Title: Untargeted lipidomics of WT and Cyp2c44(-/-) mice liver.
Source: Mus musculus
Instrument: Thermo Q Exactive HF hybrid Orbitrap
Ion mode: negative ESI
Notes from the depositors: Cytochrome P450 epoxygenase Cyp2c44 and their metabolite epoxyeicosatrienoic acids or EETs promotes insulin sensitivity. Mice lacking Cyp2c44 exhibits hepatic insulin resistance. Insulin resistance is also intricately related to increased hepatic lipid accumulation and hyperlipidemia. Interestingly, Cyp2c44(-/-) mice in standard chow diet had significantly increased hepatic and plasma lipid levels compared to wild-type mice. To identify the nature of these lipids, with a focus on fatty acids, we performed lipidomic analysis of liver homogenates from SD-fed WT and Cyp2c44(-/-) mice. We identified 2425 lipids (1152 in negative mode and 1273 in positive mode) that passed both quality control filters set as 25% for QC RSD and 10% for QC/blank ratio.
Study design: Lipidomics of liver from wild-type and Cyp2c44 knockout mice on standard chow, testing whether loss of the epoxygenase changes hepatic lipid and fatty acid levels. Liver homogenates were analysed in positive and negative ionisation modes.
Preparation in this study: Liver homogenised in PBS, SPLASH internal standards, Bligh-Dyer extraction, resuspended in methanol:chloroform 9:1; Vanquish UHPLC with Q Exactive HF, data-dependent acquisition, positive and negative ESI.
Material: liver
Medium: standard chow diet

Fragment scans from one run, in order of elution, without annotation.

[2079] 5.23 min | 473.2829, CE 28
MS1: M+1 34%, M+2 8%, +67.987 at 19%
205.160, 1
300.976, 1
457.249, 1
473.283, 100

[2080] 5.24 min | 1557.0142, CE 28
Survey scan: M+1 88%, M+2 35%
152.996, 2
213.645, 3
213.668, 5
217.927, 2
224.070, 10
242.080, 2
255.233, 100
256.235, 3
281.249, 72
282.253, 2
300.962, 5
355.310, 2
480.310, 62
506.325, 25
540.239, 4
540.332, 49
566.345, 31
590.427, 2
891.251, 2
1084.250, 3

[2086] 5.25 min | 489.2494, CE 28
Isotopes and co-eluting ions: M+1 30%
77.015, 4
87.009, 8
143.072, 4
160.170, 3
174.017, 100
198.116, 4
293.247, 11
299.258, 6
300.944, 10
300.985, 9

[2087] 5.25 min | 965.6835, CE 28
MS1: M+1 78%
78.958, 3
147.882, 1
168.043, 2
224.069, 10
242.081, 2
255.233, 100
256.236, 4
281.249, 11
281.312, 1
300.973, 8
392.682, 1
473.278, 2
480.310, 71
480.377, 1
481.311, 5
540.331, 51
540.424, 3
541.335, 6
592.336, 2
776.583, 3
898.636, 1

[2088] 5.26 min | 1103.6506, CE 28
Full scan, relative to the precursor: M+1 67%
112.986, 100
120.910, 2
187.940, 3
211.243, 3
255.234, 17
300.963, 13
473.282, 4
480.308, 4
495.932, 2
540.332, 4
608.319, 23

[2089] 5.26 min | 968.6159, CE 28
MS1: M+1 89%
214.901, 1
473.283, 100
474.286, 10
968.614, 2

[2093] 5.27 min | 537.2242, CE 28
59.014, 40
112.986, 41
214.051, 100
214.076, 62
239.842, 37
300.963, 83
301.003, 35
479.373, 75

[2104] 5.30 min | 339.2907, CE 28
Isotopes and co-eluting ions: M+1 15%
339.162, 1
339.291, 100
339.389, 1

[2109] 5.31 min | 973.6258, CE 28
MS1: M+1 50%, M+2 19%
104.913, 1
140.011, 1
178.207, 1
214.050, 2
281.249, 100
281.277, 1
282.253, 4
300.978, 2
385.974, 1
447.144, 1
473.285, 5
474.285, 1
478.294, 57
479.298, 4

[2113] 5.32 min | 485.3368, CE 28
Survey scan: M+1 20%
57.035, 1
59.014, 3
72.072, 1
78.959, 1
87.009, 1
112.986, 1
140.012, 1
196.038, 2
213.755, 1
213.777, 2
214.049, 2
288.293, 100
288.321, 2
289.297, 8
300.955, 1
339.290, 1
485.334, 28

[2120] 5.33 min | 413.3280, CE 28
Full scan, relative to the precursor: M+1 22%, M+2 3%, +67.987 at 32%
57.035, 6
59.014, 20
73.029, 9
87.009, 5
112.985, 4
117.999, 4
127.004, 5
216.211, 8
297.244, 10
323.294, 11
335.297, 9
339.291, 20
353.306, 24
355.285, 5
367.320, 10
377.308, 10
379.322, 100
395.317, 74
396.320, 6
411.073, 4

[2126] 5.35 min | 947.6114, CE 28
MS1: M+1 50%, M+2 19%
78.959, 3
140.012, 2
196.038, 9
214.049, 2
255.233, 100
256.237, 5
281.249, 1
452.279, 79
453.282, 6
947.614, 2

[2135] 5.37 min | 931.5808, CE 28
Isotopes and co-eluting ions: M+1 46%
78.959, 2
140.012, 3
152.996, 1
158.976, 1
196.038, 8
214.049, 5
255.233, 67
255.277, 1
256.237, 4
281.249, 100
282.253, 7
300.952, 5
452.279, 49
453.283, 4
478.294, 60
479.295, 4

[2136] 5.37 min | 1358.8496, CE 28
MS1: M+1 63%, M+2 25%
196.038, 9
255.233, 87
256.238, 6
300.942, 3
300.977, 5
452.279, 100
453.280, 9
729.921, 4

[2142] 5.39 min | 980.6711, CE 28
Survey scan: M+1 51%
78.959, 3
140.012, 2
196.038, 10
214.049, 2
255.233, 100
256.236, 6
452.279, 80
453.282, 6
980.678, 2

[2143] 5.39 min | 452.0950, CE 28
78.959, 4
140.012, 3
196.038, 9
213.046, 1
214.048, 2
255.233, 100
256.237, 1

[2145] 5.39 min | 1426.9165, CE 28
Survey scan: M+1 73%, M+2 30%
196.038, 8
215.870, 3
215.890, 3
255.233, 100
256.236, 5
316.740, 2
452.279, 68
453.282, 4
973.625, 17
1327.691, 2

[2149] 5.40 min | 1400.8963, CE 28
97.121, 11
224.921, 11
255.233, 100
300.973, 29
361.753, 12
452.278, 75
947.620, 16

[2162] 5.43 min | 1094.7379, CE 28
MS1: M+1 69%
78.959, 4
152.996, 3
224.069, 16
255.233, 12
281.249, 94
282.251, 8
288.293, 100
289.295, 6
300.980, 4
452.278, 10
506.326, 72
507.332, 7
513.370, 68
514.374, 8
551.662, 4
566.347, 42
567.351, 7
573.389, 49
824.455, 4
942.221, 4

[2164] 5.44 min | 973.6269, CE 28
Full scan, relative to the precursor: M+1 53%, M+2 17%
78.959, 3
140.012, 2
196.038, 10
214.049, 2
255.233, 100
256.236, 6
452.279, 84
453.282, 6
973.637, 2

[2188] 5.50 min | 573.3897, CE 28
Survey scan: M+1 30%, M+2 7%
57.042, 1
59.014, 1
61.988, 4
68.995, 3
78.959, 3
87.009, 2
112.986, 7
122.916, 1
129.996, 1
152.996, 2
224.069, 11
242.080, 3
288.293, 100
289.295, 4
300.956, 6
360.278, 2
484.719, 1
513.370, 55
514.373, 4
573.392, 7

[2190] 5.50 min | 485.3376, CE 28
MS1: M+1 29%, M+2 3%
53.927, 1
72.072, 1
78.959, 3
112.986, 1
140.012, 3
196.038, 9
214.049, 2
288.293, 100
289.296, 7
339.290, 1
485.337, 43

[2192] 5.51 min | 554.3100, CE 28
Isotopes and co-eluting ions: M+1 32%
57.035, 4
59.014, 3
61.988, 6
68.995, 2
78.959, 7
89.030, 2
94.129, 2
101.025, 100
112.986, 8
119.035, 4
140.012, 6
196.038, 13
214.049, 5
255.233, 70
256.236, 4
269.248, 10
288.291, 2
289.297, 3
300.979, 4
313.292, 3
357.228, 3
357.281, 87
358.285, 7
452.278, 18
453.280, 3
494.327, 4
536.299, 7
554.318, 94

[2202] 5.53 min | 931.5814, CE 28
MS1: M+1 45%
78.959, 7
112.986, 1
140.012, 4
152.997, 2
196.038, 17
214.048, 4
216.268, 1
255.233, 89
256.237, 6
281.249, 100
281.277, 1
282.252, 5
335.995, 1
452.279, 67
452.352, 2
453.283, 4
478.294, 87
479.293, 7
871.519, 2

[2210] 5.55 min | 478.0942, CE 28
78.959, 3
140.012, 3
196.038, 10
214.049, 2
281.249, 100
282.253, 3

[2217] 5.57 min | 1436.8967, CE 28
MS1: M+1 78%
107.035, 5
119.159, 5
190.132, 4
196.037, 12
261.030, 4
281.215, 6
281.249, 100
282.252, 7
300.939, 7
300.980, 14
478.294, 100
671.355, 4
899.173, 4
992.476, 4

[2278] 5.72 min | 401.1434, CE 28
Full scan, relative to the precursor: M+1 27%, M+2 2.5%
57.035, 1
59.014, 2
83.931, 2
84.939, 6
87.009, 2
99.926, 100
100.934, 43
114.949, 2
115.921, 17
116.929, 62
117.929, 2
126.949, 2
127.957, 6
128.965, 2
142.944, 2
212.987, 1
235.007, 2
253.017, 3
266.025, 1
292.041, 1
293.050, 1
300.959, 1
306.056, 1
314.063, 1
365.122, 2
383.133, 7
397.111, 3
401.143, 74

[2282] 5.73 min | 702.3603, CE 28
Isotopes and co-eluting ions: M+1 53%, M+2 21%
57.035, 2
59.014, 2
84.939, 3
99.926, 59
100.934, 23
115.921, 14
116.929, 33
117.929, 1
127.957, 2
135.082, 2
142.944, 1
152.996, 1
201.149, 1
235.007, 2
253.016, 3
255.233, 11
256.237, 1
266.025, 1
292.041, 1
293.050, 1
365.124, 2
383.135, 5
397.111, 3
401.143, 100
402.146, 10
415.122, 2
480.313, 5
642.380, 5

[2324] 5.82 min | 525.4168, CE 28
57.035, 3
59.014, 2
61.988, 2
73.029, 3
78.959, 28
87.009, 3
96.970, 2
112.986, 2
143.072, 1
152.996, 100
154.000, 16
155.000, 2
171.006, 3
284.268, 2
353.306, 1
377.247, 1
395.354, 1
437.269, 5
438.272, 26
439.277, 2
466.331, 8
507.407, 2
525.416, 28

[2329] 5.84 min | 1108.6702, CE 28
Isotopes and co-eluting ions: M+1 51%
78.959, 3
80.989, 1
96.970, 1
152.996, 22
241.012, 16
283.265, 39
284.267, 2
300.979, 3
315.050, 10
419.257, 3
599.208, 3
599.321, 100
599.405, 2
599.432, 3
600.324, 10
686.762, 1
756.967, 1
760.531, 1

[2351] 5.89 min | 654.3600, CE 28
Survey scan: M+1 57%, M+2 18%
57.035, 2
59.014, 2
84.939, 5
87.009, 1
99.926, 34
100.934, 15
115.921, 7
116.929, 41
117.929, 1
255.234, 3
256.237, 1
290.063, 1
308.072, 2
315.143, 3
333.155, 2
341.122, 2
359.133, 5
373.113, 3
377.143, 100
377.257, 1
378.145, 10
391.124, 2

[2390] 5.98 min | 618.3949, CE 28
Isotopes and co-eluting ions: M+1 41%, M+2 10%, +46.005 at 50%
57.976, 12
59.014, 1
61.988, 4
98.007, 16
111.003, 1
112.011, 2
113.018, 6
124.010, 69
125.018, 62
126.022, 1
138.998, 2
140.005, 39
141.013, 28
217.044, 4
255.233, 4
259.091, 29
260.094, 1
275.086, 100
276.090, 6
283.265, 2
303.082, 22
304.087, 1
362.156, 5

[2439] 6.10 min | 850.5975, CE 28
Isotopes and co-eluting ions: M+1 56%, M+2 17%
59.014, 3
78.959, 1
152.996, 2
168.044, 1
224.070, 1
229.197, 3
242.080, 2
281.250, 1
283.266, 100
284.270, 6
327.234, 49
328.238, 3
508.341, 66
509.344, 5
850.607, 11

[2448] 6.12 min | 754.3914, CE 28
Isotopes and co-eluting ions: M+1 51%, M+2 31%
57.035, 2
59.014, 2
78.959, 2
84.939, 3
87.009, 2
99.926, 42
100.934, 37
115.921, 22
116.929, 20
117.928, 2
142.944, 2
164.072, 2
171.103, 3
213.159, 3
220.991, 1
239.000, 2
255.233, 6
283.268, 8
300.971, 2
327.234, 12
391.137, 2
409.149, 5
423.128, 2
426.302, 4
427.159, 100
427.213, 1
428.162, 12
634.407, 1

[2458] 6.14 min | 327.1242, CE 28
57.035, 2
59.014, 27
67.055, 2
83.050, 2
107.087, 3
121.102, 2
133.103, 3
135.118, 4
147.119, 2
163.150, 3
175.150, 3
177.165, 5
191.181, 3
229.196, 13
249.185, 5
255.213, 3
283.244, 100
284.248, 3
300.964, 3

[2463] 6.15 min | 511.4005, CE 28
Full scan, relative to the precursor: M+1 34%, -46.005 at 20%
57.035, 57
59.014, 89
73.029, 31
85.029, 10
87.009, 29
89.024, 19
97.066, 9
99.045, 21
111.045, 9
111.082, 11
113.061, 17
152.996, 18
255.233, 11
281.249, 21
283.265, 100
284.270, 9
300.952, 9
339.292, 37
353.307, 14
379.316, 10
381.339, 65
409.371, 10
421.368, 10
433.367, 15
449.403, 10
451.381, 65
453.390, 16
493.420, 21

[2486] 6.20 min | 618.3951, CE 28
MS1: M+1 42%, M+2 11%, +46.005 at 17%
57.035, 1
57.976, 11
59.014, 1
61.988, 4
87.009, 1
98.007, 12
111.002, 1
112.010, 2
113.018, 5
124.010, 45
125.018, 46
138.998, 2
140.005, 43
141.013, 29
142.993, 1
168.000, 1
217.045, 4
255.234, 7
259.091, 27
260.094, 2
275.086, 100
276.089, 5
283.265, 2
303.082, 11
362.156, 4

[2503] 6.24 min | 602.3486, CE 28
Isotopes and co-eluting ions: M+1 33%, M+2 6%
61.988, 100
300.973, 1

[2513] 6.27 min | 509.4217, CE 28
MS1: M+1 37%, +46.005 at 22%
78.959, 6
152.996, 2
168.043, 3
224.070, 9
225.073, 4
242.080, 2
283.265, 45
284.268, 100
285.271, 5
491.414, 2
509.421, 10

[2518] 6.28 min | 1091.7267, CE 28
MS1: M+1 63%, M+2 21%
78.959, 2
152.996, 1
168.043, 2
224.070, 9
242.080, 2
283.265, 100
284.268, 6
508.341, 66
509.346, 5
568.362, 46
569.365, 5

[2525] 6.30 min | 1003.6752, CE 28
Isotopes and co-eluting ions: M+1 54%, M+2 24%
78.959, 2
140.012, 2
196.038, 5
214.049, 2
283.265, 100
284.268, 6
480.310, 71
481.314, 6
1003.671, 2

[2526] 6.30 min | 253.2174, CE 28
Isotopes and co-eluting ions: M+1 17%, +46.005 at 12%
213.184, 1
253.218, 100

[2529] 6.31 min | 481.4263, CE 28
59.014, 5
72.993, 5
78.959, 3
87.009, 2
140.012, 3
196.038, 7
197.042, 2
214.049, 1
255.233, 2
283.265, 32
284.268, 100
284.343, 1
285.271, 4
419.391, 1
423.350, 2
437.402, 2
463.382, 1
481.424, 38

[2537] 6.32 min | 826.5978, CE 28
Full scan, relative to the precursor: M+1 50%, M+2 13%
59.014, 3
78.959, 3
152.996, 2
168.043, 2
196.038, 1
205.196, 2
224.070, 10
242.080, 2
255.233, 5
259.243, 7
283.189, 1
283.265, 100
284.268, 7
303.234, 89
304.237, 6
508.342, 73
509.344, 6

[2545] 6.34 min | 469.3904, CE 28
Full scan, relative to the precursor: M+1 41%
57.035, 10
59.014, 8
69.034, 3
73.029, 4
85.030, 3
87.009, 4
97.067, 2
113.061, 2
164.837, 2
211.170, 2
255.234, 9
281.250, 5
339.292, 9
353.309, 3
381.281, 2
381.338, 60
382.342, 5
395.355, 10
407.393, 9
409.373, 3
411.353, 2
421.373, 2
423.386, 13
433.370, 2
435.390, 2
451.381, 12
452.387, 2
469.394, 100

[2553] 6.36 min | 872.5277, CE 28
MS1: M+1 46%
78.958, 15
140.011, 7
152.996, 7
168.043, 7
168.819, 4
207.176, 5
213.019, 23
224.069, 6
231.912, 5
249.186, 24
255.233, 31
275.166, 9
279.234, 80
281.213, 5
281.247, 6
283.264, 13
293.176, 78
300.976, 7
325.203, 76
403.682, 4
452.274, 5
659.236, 5
808.507, 5
812.511, 100
813.505, 13
826.528, 20
872.518, 27

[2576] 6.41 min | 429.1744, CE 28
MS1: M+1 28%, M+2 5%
57.035, 2
59.014, 3
73.029, 1
84.939, 8
87.009, 5
99.009, 4
99.045, 2
99.926, 100
100.926, 4
100.934, 29
113.024, 1
113.061, 1
115.921, 14
116.929, 63
117.929, 3
143.072, 2
255.233, 2
279.233, 2
280.041, 2
281.050, 2
294.057, 2
300.963, 1
321.082, 1
334.087, 1
393.154, 3
411.165, 5
425.145, 6
429.174, 93

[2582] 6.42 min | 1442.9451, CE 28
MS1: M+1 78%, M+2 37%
140.012, 2
180.821, 1
196.038, 9
283.265, 100
284.268, 5
300.977, 5
303.785, 1
480.310, 91
481.311, 5
560.220, 1
615.400, 2
766.202, 2
966.953, 1

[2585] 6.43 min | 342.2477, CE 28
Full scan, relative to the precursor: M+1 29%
57.035, 10
59.014, 21
73.029, 9
87.009, 23
97.066, 6
127.041, 7
139.076, 9
153.110, 6
169.088, 7
212.842, 20
212.867, 11
255.233, 6
283.120, 7
300.958, 13
342.244, 100

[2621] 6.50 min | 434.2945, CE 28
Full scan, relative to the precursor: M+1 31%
57.035, 2
59.014, 1
73.029, 1
79.957, 1
80.965, 1
87.009, 2
97.066, 1
99.046, 1
106.981, 1
124.008, 1
255.234, 1
300.955, 2
388.209, 1
434.295, 100

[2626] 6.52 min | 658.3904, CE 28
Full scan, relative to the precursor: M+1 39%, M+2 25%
57.035, 1
59.014, 1
84.939, 3
99.926, 15
100.934, 6
115.921, 3
116.929, 23
255.234, 1
283.265, 3
317.160, 2
329.251, 2
335.169, 2
343.138, 1
361.147, 2
375.127, 2
379.159, 100
380.161, 9
393.137, 1
